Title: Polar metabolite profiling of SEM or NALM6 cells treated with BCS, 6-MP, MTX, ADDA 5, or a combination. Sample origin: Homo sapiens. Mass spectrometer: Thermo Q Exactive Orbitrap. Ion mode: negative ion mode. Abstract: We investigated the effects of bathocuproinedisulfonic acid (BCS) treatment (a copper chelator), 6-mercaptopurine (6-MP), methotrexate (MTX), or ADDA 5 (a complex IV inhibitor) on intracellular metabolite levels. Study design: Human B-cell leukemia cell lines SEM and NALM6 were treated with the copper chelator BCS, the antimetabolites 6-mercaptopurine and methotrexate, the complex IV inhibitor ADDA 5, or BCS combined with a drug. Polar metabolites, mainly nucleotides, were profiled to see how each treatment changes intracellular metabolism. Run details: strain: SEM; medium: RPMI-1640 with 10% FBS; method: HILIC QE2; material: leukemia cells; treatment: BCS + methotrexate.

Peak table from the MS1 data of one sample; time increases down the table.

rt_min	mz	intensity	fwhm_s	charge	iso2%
1.96	819.562	5.9e5	32	-	-
1.96	205.160	5.1e5	22	-	-
1.96	209.155	4.6e5	16	-	-
1.96	269.139	4.5e5	10	-	-
1.96	227.166	2.7e5	9	-	-
1.96	223.029	2.6e5	14	-	-
1.96	124.995	2.6e5	12	-	-
1.96	321.002	2.5e5	13	-	-
1.96	239.060	2.4e5	9	-	-
1.96	226.110	1.9e5	6	-	-
1.96	228.205	1.6e5	8	-	-
1.96	699.564	1.5e5	7	-	-
1.97	249.150	3.6e5	12	-	-
1.97	251.483	2.5e5	13	-	-
1.97	682.015	1.4e5	11	-	-
1.98	349.978	1.2e6	13	-	-
1.98	843.564	6.2e5	29	-	-
1.98	822.582	5.0e5	26	-	-
1.98	332.975	4.5e5	14	-	-
1.98	271.228	3.9e5	10	-	-
1.98	439.113	3.4e5	13	-	-
1.98	840.544	3.2e5	16	-	-
1.98	255.197	2.7e5	7	-	-
1.98	806.558	2.6e5	10	-	-
1.98	423.232	2.5e5	6	-	-
1.98	241.181	2.5e5	10	-	-
1.98	895.594	2.0e5	6	-	-
1.98	888.570	2.0e5	9	-	-
1.98	351.014	1.8e5	6	-	-
1.98	129.094	1.7e5	7	-	-
1.98	154.049	1.6e5	10	-	-
1.98	195.070	1.6e5	6	-	-
1.98	95.980	1.5e5	25	-	-
2.00	458.969	7.0e5	10	-	-
2.00	393.023	6.4e5	12	1	-
2.00	505.970	1.6e5	8	-	-
2.00	285.207	1.4e5	10	-	-
2.00	210.042	6.4e5	25	-	-
2.00	193.008	5.0e5	19	-	-
2.00	185.156	4.8e5	13	-	-
